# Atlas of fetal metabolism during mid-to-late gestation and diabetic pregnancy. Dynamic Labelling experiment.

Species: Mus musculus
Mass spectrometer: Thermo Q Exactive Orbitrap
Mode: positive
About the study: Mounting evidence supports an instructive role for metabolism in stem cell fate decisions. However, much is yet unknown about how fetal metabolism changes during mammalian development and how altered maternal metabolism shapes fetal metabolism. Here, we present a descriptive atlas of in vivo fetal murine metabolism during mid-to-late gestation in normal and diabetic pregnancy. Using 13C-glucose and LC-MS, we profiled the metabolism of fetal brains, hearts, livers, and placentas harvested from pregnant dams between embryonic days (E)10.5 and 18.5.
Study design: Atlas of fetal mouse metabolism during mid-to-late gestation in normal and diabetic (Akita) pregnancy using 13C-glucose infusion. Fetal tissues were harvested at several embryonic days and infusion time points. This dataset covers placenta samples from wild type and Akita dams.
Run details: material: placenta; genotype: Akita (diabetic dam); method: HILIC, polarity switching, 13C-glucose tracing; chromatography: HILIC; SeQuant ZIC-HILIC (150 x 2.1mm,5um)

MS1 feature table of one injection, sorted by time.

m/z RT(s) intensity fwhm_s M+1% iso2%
201.933 381 7.3e6 12 2 13
163.977 381 4.0e6 12 - -
364.903 381 2.4e6 12 - -
251.036 381 1.9e6 12 - -
185.959 381 9.7e5 12 - -
148.003 381 7.9e5 12 - -
366.900 381 6.6e5 9 - -
144.102 381 5.4e5 15 - -
348.929 381 3.9e5 9 - -
127.021 381 2.9e5 9 - -
167.048 381 2.8e5 12 - -
241.925 381 2.1e5 18 - -
318.128 381 1.8e5 9 - -
420.869 381 1.8e5 12 - -
209.068 381 1.4e5 9 - -
674.869 381 1.4e5 12 - -
169.985 381 1.2e5 9 - -
404.895 381 8.9e4 9 - -
187.957 381 8.4e4 9 - -
250.050 384 5.1e6 15 6 8
112.112 384 3.4e6 274 9 -
257.899 384 6.5e5 18 - -
198.123 384 4.7e5 9 - -
413.020 384 3.4e5 12 - -
126.026 384 2.1e5 12 - -
236.079 384 1.8e5 9 - -
259.897 384 1.8e5 12 - -
339.844 384 1.5e5 18 - -
127.019 384 1.3e5 12 - -
154.134 384 1.1e5 9 - -
118.086 387 1.3e6 21 6 -
276.154 387 2.6e5 15 - -
100.076 387 1.9e5 18 - -
221.041 387 1.2e5 18 - -
234.962 387 8.4e4 15 - -
156.076 390 9.3e6 12 7 -
88.076 390 8.0e4 65 - -
110.071 393 2.7e6 19 5 -
94.930 393 2.0e6 68 - -
96.928 393 3.4e5 49 - -
309.128 393 2.8e5 16 19 10
314.786 393 2.3e5 25 - -
232.841 393 1.9e5 25 - -
216.867 393 1.1e5 25 - -
194.032 393 1.1e5 25 - -
157.073 393 1.0e5 13 - -
180.871 393 8.8e4 25 - -
316.784 393 7.6e4 22 - -
252.950 396 3.6e5 13 - -
290.906 396 1.1e5 13 - -
176.128 399 1.1e6 16 9 2
282.278 399 2.7e5 13 18 -
348.069 402 1.2e7 13 11 2
386.025 402 2.6e6 13 10 6
423.980 402 8.5e5 13 10 13
559.156 402 5.6e5 13 20 -
136.061 402 5.0e5 13 5 -
370.051 402 2.8e5 13 11 -
461.936 402 2.6e5 13 - -
408.006 402 1.9e5 13 - -
279.047 402 1.3e5 25 12 -
276.190 402 1.3e5 16 - -
123.055 402 9.8e4 9 - -
445.962 402 9.0e4 13 - -
78.956 402 7.9e4 44 - -
97.028 402 7.7e4 13 - -
133.060 405 6.2e5 13 7 -
101.071 405 4.2e5 13 9 5
208.972 405 1.7e5 13 - -
147.076 409 1.2e7 19 9 6
130.050 409 1.2e7 22 10 8
132.065 409 2.3e6 16 6 2
185.032 409 6.0e5 22 8 7
222.987 409 4.0e5 19 10 15
150.086 409 1.6e5 16 - -
702.069 409 1.6e5 16 26 -
86.060 409 1.2e5 19 - -
129.066 409 1.2e5 19 - -
171.076 409 1.0e5 25 13 -
148.073 409 9.6e4 19 - -
260.943 409 9.5e4 16 - -
169.058 409 7.7e4 25 - -
288.074 412 1.7e6 13 12 4
123.055 412 8.9e5 16 7 -
290.086 412 8.4e5 13 10 -
364.062 412 8.4e5 13 12 -
664.114 412 7.9e5 16 24 7
326.029 412 7.7e5 13 - -
326.107 412 6.5e5 13 11 -
126.022 412 6.5e5 13 - -
308.096 412 3.9e5 13 - -
363.985 412 3.8e5 13 - -
270.063 412 3.5e5 13 - -
294.094 412 3.4e5 13 - -
93.065 412 2.7e5 16 - -
402.018 412 2.5e5 13 - -
332.560 412 1.7e5 16 22 -
332.049 412 1.5e5 13 - -
168.032 412 1.4e5 13 - -
348.087 412 1.1e5 22 - -
308.019 412 1.0e5 13 - -
310.055 412 9.9e4 13 - -
219.026 415 3.3e5 25 10 -
101.071 415 2.7e5 15 13 7
110.027 415 2.6e5 21 - -
247.139 415 1.0e5 16 - -
104.107 418 9.6e5 9 - -
446.157 421 1.1e5 21 - -
258.109 424 4.8e7 21 9 1
148.060 424 4.2e6 12 11 9
102.055 424 5.3e5 12 7 9
132.070 424 4.3e5 21 - -
223.971 424 3.5e5 12 - -
230.921 424 1.8e5 15 - -
284.105 424 1.7e5 18 - -
362.082 424 1.6e5 21 - -
261.927 424 1.4e5 15 - -
207.998 424 1.2e5 12 - -
124.998 424 1.2e5 21 - -
507.152 424 9.4e4 21 - -
473.117 424 8.4e4 15 - -
296.065 427 1.9e7 18 8 6
104.107 427 1.8e6 15 6 -
280.091 427 1.6e6 18 9 -
132.071 427 1.3e6 18 - -
553.167 427 4.0e5 12 17 -
132.069 427 1.9e5 18 - -
236.992 427 1.9e5 21 - -
389.178 427 1.8e5 12 - -
343.163 427 1.4e5 18 - -
79.022 427 1.3e5 109 - -
214.948 427 7.7e4 15 - -
132.076 430 1.8e8 18 0 -
133.080 430 8.8e6 18 2 -
90.055 430 3.2e6 15 - -
133.073 430 2.1e6 18 5 -
114.066 430 1.3e6 18 6 -
170.032 430 5.5e5 15 - -
361.164 430 2.6e5 15 - -
525.152 430 1.7e5 12 - -
115.050 430 1.5e5 18 - -
136.048 430 9.7e4 15 - -
152.021 430 8.4e4 15 - -
230.095 434 9.3e6 18 9 4
268.050 434 8.2e6 18 10 9
186.105 434 1.4e6 18 8 5
252.077 434 4.4e5 18 - -
306.006 434 1.5e5 15 - -
127.032 434 1.3e5 18 - -
132.091 434 1.1e5 21 - -
164.988 434 1.0e5 18 - -
203.052 434 7.6e4 34 - -
106.050 436 1.7e5 21 - -
129.066 436 1.4e5 18 - -
224.061 436 1.4e5 18 - -
88.040 436 1.2e5 9 - -
134.044 440 1.2e6 13 12 -
190.118 440 3.6e5 16 - -
249.053 440 2.5e5 12 - -
162.076 440 1.9e5 13 - -
116.034 440 1.8e5 10 - -
351.067 440 1.5e5 40 - -
209.956 440 1.1e5 10 - -
144.065 440 9.1e4 26 - -
479.137 440 8.5e4 16 - -
193.982 440 8.3e4 13 - -
114.091 443 1.6e5 119 - -
176.055 443 9.1e4 9 - -
222.028 446 1.7e6 26 5 7
216.062 446 4.3e5 25 5 -
156.076 446 4.1e5 59 7 -
184.064 446 1.7e5 16 - -
254.018 446 1.2e5 25 - -
146.092 449 1.2e6 16 5 1
275.051 449 3.2e5 16 7 -
113.116 449 2.2e5 19 - -
90.055 449 1.4e5 23 - -
184.073 452 2.7e7 29 5 1
192.032 452 9.3e5 13 8 4
146.027 452 4.8e5 16 7 14
160.108 452 2.8e5 16 7 -
87.044 452 1.8e5 9 8 -
86.060 452 1.5e5 9 6 -
195.042 452 1.4e5 16 - -
125.000 452 1.1e5 47 - -
185.070 452 9.0e4 29 - -
88.076 452 8.8e4 13 - -
206.055 455 4.8e5 29 6 -
184.081 455 2.1e5 23 - -
184.065 455 1.7e5 26 - -
262.050 455 1.7e5 33 - -
184.080 455 1.5e5 26 - -
106.086 455 7.9e4 16 - -
104.071 459 6.6e5 16 5 -
336.139 459 1.0e5 23 12 -
276.118 462 1.0e5 24 14 -
159.076 465 1.1e6 17 11 2
176.103 465 8.8e5 17 10 2
214.058 465 2.4e5 20 12 8
113.071 465 9.7e4 20 11 -
